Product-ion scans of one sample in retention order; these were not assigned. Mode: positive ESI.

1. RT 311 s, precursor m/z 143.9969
56.9652 Th / 9
60.9580 Th / 13
62.9294 Th / 15
70.0129 Th / 4
79.0181 Th / 63
84.9598 Th / 75
88.0233 Th / 35
97.0076 Th / 15
102.9702 Th / 18
103.9555 Th / 12
120.0237 Th / 23
120.9809 Th / 9
121.9661 Th / 100
122.0192 Th / 85

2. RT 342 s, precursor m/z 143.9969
56.9652 Th / 8
60.9581 Th / 10
62.9294 Th / 20
79.0181 Th / 46
84.9598 Th / 44
88.0232 Th / 33
97.0076 Th / 11
102.9703 Th / 11
103.9556 Th / 9
120.0233 Th / 12
120.9649 Th / 4
120.9804 Th / 3
121.9661 Th / 100
122.0191 Th / 45

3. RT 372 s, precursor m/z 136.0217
51.9403 Th / 2
67.9958 Th / 2
70.9418 Th / 2
93.0233 Th / 2
93.0293 Th / 2
99.8588 Th / 2
109.0763 Th / 10
136.0216 Th / 100

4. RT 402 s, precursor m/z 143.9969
56.9652 Th / 3
60.9581 Th / 9
62.9295 Th / 15
79.0180 Th / 31
84.9598 Th / 25
88.0233 Th / 28
97.0078 Th / 2
102.9701 Th / 4
103.9555 Th / 8
120.9647 Th / 8
121.9661 Th / 100
122.0194 Th / 17

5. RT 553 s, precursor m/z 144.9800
62.9295 Th / 24
103.9555 Th / 10
120.9648 Th / 4
121.9661 Th / 100
144.9820 Th / 4

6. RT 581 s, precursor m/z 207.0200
115.9640 Th / 100
116.9718 Th / 5
133.9746 Th / 37
156.9902 Th / 4
165.9909 Th / 9
184.0013 Th / 11

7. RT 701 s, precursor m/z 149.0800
68.0497 Th / 3
107.0603 Th / 4
108.0557 Th / 8
149.0823 Th / 100

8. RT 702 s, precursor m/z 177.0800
111.1359 Th / 5
134.0714 Th / 12
135.0663 Th / 11
135.0911 Th / 5
136.0510 Th / 9
136.0869 Th / 9
149.0820 Th / 7
149.1074 Th / 6
150.1024 Th / 7
160.0886 Th / 5
162.8463 Th / 6
177.0770 Th / 100

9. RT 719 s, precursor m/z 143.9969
56.9653 Th / 11
60.9581 Th / 11
62.9295 Th / 20
70.0128 Th / 7
79.0181 Th / 60
84.9598 Th / 73
88.0232 Th / 44
102.9702 Th / 17
103.9556 Th / 11
120.0236 Th / 7
120.9650 Th / 18
120.9804 Th / 8
121.9662 Th / 100
122.0193 Th / 30

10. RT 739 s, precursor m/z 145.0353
62.9295 Th / 7
84.9598 Th / 19
97.0076 Th / 10
102.9700 Th / 4
103.9556 Th / 3
121.9661 Th / 31
122.0192 Th / 100

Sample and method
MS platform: Q Exactive
Sample: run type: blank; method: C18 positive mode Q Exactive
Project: ONR Primary - Human-Plasma
Repository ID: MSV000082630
